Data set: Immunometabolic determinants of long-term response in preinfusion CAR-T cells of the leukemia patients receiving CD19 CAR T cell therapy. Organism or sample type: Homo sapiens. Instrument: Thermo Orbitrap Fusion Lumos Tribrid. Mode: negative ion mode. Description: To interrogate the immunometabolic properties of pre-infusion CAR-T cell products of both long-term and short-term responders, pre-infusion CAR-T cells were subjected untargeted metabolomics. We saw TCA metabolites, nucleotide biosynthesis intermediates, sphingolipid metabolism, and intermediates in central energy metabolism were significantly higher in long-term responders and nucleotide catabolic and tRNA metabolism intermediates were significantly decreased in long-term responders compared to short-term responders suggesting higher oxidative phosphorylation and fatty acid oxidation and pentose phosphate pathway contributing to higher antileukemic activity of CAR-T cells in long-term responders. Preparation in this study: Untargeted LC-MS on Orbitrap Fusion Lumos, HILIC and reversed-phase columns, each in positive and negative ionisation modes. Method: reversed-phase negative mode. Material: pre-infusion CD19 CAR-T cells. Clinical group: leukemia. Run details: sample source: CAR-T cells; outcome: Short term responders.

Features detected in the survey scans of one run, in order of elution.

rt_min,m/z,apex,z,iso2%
0.06,479.7914,1.8e5,-,-
0.06,671.6500,1.6e5,-,-
0.06,196.8953,1.6e5,-,-
0.06,768.6384,1.3e5,1,42
0.06,808.3122,1.2e5,-,-
0.06,474.7815,1.1e5,-,-
0.06,376.8518,6.8e4,-,-
0.06,621.7110,6.7e4,-,-
0.06,332.8632,6.6e4,-,-
0.06,339.8590,6.3e4,-,-
0.06,201.0717,5.7e4,-,-
0.06,766.6423,4.9e4,1,-
0.07,472.7611,1.8e5,1,46
0.07,201.6868,1.6e5,-,-
0.07,201.3522,1.4e5,-,-
0.07,202.8093,1.3e5,-,-
0.07,342.8250,1.2e5,-,-
0.07,620.7120,8.9e4,-,-
0.07,106.9438,8.1e4,-,-
0.07,808.2861,8.0e4,-,-
0.07,546.6898,7.4e4,-,-
0.07,322.8984,6.8e4,-,-
0.07,154.0149,5.3e4,-,-
0.07,300.8323,4.8e4,-,-
0.07,311.9752,4.6e4,-,-
0.08,404.8468,1.9e5,-,-
0.08,544.6913,1.5e5,-,-
0.08,258.9160,1.5e5,-,-
0.08,320.8868,7.7e4,-,-
0.08,148.9190,7.3e4,-,-
0.08,986.4987,4.4e4,-,-
0.08,690.6211,5.0e4,-,-
0.09,136.9100,2.7e5,-,-
0.09,328.8280,2.0e5,-,-
0.09,135.0450,8.8e4,-,-
0.09,324.8351,7.9e4,-,-
0.09,146.9459,4.6e4,-,-
0.10,182.8971,1.5e5,-,-
0.10,138.9071,7.7e4,-,-
0.10,327.8318,6.6e4,-,-
0.11,817.5788,9.3e4,-,-
0.11,141.0308,7.1e4,-,-
0.11,137.0246,6.9e4,-,-
0.11,325.8335,6.2e4,-,-
0.11,152.0356,5.5e4,-,-
0.11,582.7150,4.9e4,-,-
0.12,202.1024,1.5e5,-,-
0.12,121.0296,1.3e5,-,-
0.12,201.6829,1.3e5,-,-
0.12,362.7843,9.3e4,-,-
0.12,597.7222,8.5e4,-,-
0.12,149.0246,7.1e4,-,-
0.12,112.0154,5.0e4,-,-
0.12,166.0511,5.0e4,-,-
0.12,525.7167,4.7e4,-,-
0.13,599.7176,3.4e5,1,-
0.13,117.9288,2.5e5,-,-
0.13,436.7847,5.5e4,-,-
0.13,598.7207,5.3e4,-,-
0.13,566.7207,4.7e4,-,-
0.14,654.6457,5.4e4,-,-
0.15,420.7897,6.6e4,-,-
0.17,521.7742,2.1e5,-,-
0.17,290.8539,1.5e5,1,-
0.17,656.7156,1.1e5,-,-
0.17,197.8911,9.1e4,-,-
0.17,202.0445,8.7e4,-,-
0.17,443.7579,6.2e4,-,-
0.17,246.8639,6.1e4,-,-
0.17,716.6453,5.8e4,-,-
0.17,611.7177,5.8e4,1,-
0.18,297.8275,1.4e5,-,-
0.18,451.7917,1.3e5,-,-
0.18,201.6858,1.2e5,-,-
0.18,263.8663,1.1e5,-,-
0.18,494.7902,1.1e5,1,-
0.18,601.7181,1.1e5,-,-
0.18,202.4755,9.4e4,-,-
0.18,667.7054,9.0e4,-,-
0.18,452.7904,7.5e4,-,-
0.18,644.7154,5.5e4,-,-
0.18,159.8871,4.7e4,-,-
0.18,603.7147,4.5e4,-,-
0.18,157.0258,4.4e4,-,-
0.19,113.0245,7.7e4,-,-
0.21,202.0580,2.0e5,-,-
0.21,126.8812,5.5e4,-,-
0.21,465.7871,5.3e4,-,-
0.22,134.8655,2.7e5,-,-
0.22,128.0355,1.3e5,-,-
0.22,136.8631,1.1e5,-,-
0.22,129.0195,1.1e5,-,-
0.22,306.8593,1.0e5,-,-
0.22,466.7945,9.3e4,-,-
0.22,615.7119,8.1e4,-,-
0.22,570.7144,7.9e4,-,-
0.22,511.7922,5.2e4,-,-
0.23,170.8712,6.2e4,-,-
0.23,128.0103,5.0e4,-,-
0.23,139.0151,4.6e4,-,-
0.24,127.0151,2.0e5,-,-
0.24,116.0354,7.0e4,-,-
0.24,115.0151,5.1e4,-,-
0.25,126.9052,2.8e5,-,-
0.25,257.9137,5.9e4,-,-
0.25,156.0304,4.4e4,-,-
0.25,469.7813,2.3e5,1,-
0.25,496.7892,1.0e5,1,-
0.25,395.7809,6.4e4,-,-
0.25,457.7836,5.7e4,-,-
0.27,156.8951,7.1e4,-,-
0.27,138.0198,6.8e4,-,-
0.28,111.0201,1.3e5,-,-
0.28,143.0352,4.7e4,-,-
0.29,123.0089,6.4e4,-,-
0.29,202.1087,5.3e4,-,-
0.30,523.7746,5.7e4,-,-
0.30,117.0558,4.7e4,-,-
0.31,202.0520,5.3e4,-,-
0.32,202.0578,1.6e5,-,-
0.33,201.9994,4.8e4,-,-
0.35,233.9309,2.4e5,-,-
0.35,500.7848,1.5e5,-,-
0.35,118.9270,1.4e5,-,-
0.35,375.8437,1.3e5,-,-
0.35,162.8937,1.1e5,-,-
0.35,137.8992,8.7e4,-,-
0.35,159.8941,7.4e4,-,-
0.35,143.9357,6.6e4,-,-
0.35,348.8596,6.4e4,-,-
0.35,492.7713,5.0e4,-,-
0.35,467.7861,4.8e4,-,-
0.35,116.9308,4.4e4,-,-
0.35,184.8900,4.4e4,-,-
0.36,197.9034,2.6e5,-,-
0.36,309.8567,1.8e5,-,-
0.36,239.9031,1.7e5,-,-
0.36,350.8585,9.6e4,-,-
0.36,285.9087,8.6e4,-,-
0.36,199.9005,8.4e4,-,-
0.36,209.9267,8.1e4,-,-
0.36,163.9415,6.5e4,-,-
0.36,141.9127,5.0e4,-,-
0.36,274.8589,5.0e4,-,-
0.36,180.9738,4.5e4,-,-
0.37,122.8943,5.8e4,-,-
0.37,229.8745,4.4e4,-,-
0.38,190.8888,6.9e4,-,-
0.38,566.7717,4.8e4,-,-
0.38,188.8881,4.4e4,-,-
0.39,202.0470,8.2e4,-,-
0.40,135.9021,2.6e5,-,-
0.40,205.9352,9.4e4,-,-
0.40,407.7815,9.1e4,-,-
0.40,278.8534,7.5e4,-,-
0.40,223.9021,6.0e4,-,-
0.41,123.9466,3.1e5,-,-
0.41,217.8655,2.4e5,-,-
0.41,252.9163,1.9e5,-,-
0.41,125.8733,1.5e5,-,-
0.41,157.8633,9.9e4,-,-
0.41,127.8704,9.0e4,-,-
0.41,160.8929,8.0e4,-,-
0.41,159.8603,6.3e4,-,-
0.41,164.8958,4.4e4,-,-
0.42,126.9052,2.4e5,-,-
0.42,131.0351,1.1e5,-,-
0.42,198.9376,8.6e4,-,-
0.42,162.0423,5.2e4,-,-
0.43,208.9344,4.6e4,-,-
0.43,187.8892,4.5e4,-,-
0.44,202.0579,2.1e5,-,-
0.44,144.9921,4.5e4,-,-
0.45,123.9466,2.8e5,-,-
0.46,114.9342,2.1e5,-,-
0.46,121.0446,1.2e5,-,-
0.46,137.0358,8.0e4,-,-
0.46,237.9306,6.3e4,-,-
0.47,118.9270,1.5e5,-,-
0.47,233.1547,5.2e4,-,-
0.50,242.8875,7.0e4,-,-
0.51,202.0900,3.0e5,-,-
0.51,123.9466,2.6e5,-,-
0.51,126.9052,2.4e5,-,-
0.52,202.4726,7.3e4,-,-
0.53,159.0665,6.0e4,-,-
0.54,112.9858,3.4e5,-,-
0.55,114.9342,2.3e5,-,-
0.56,241.8923,4.7e4,-,-
0.59,123.9465,2.1e5,-,-
0.60,114.9342,2.8e5,-,-
0.60,420.8413,1.8e5,-,-
0.60,101.9412,1.1e5,-,-
0.60,224.9213,5.6e4,-,-
0.60,259.8560,5.1e4,-,-
0.60,502.7806,5.0e4,-,-
0.60,324.8588,4.8e4,-,-
0.61,202.0495,6.3e4,-,-
0.62,202.0573,1.2e5,-,-
0.62,353.8561,6.9e4,-,-
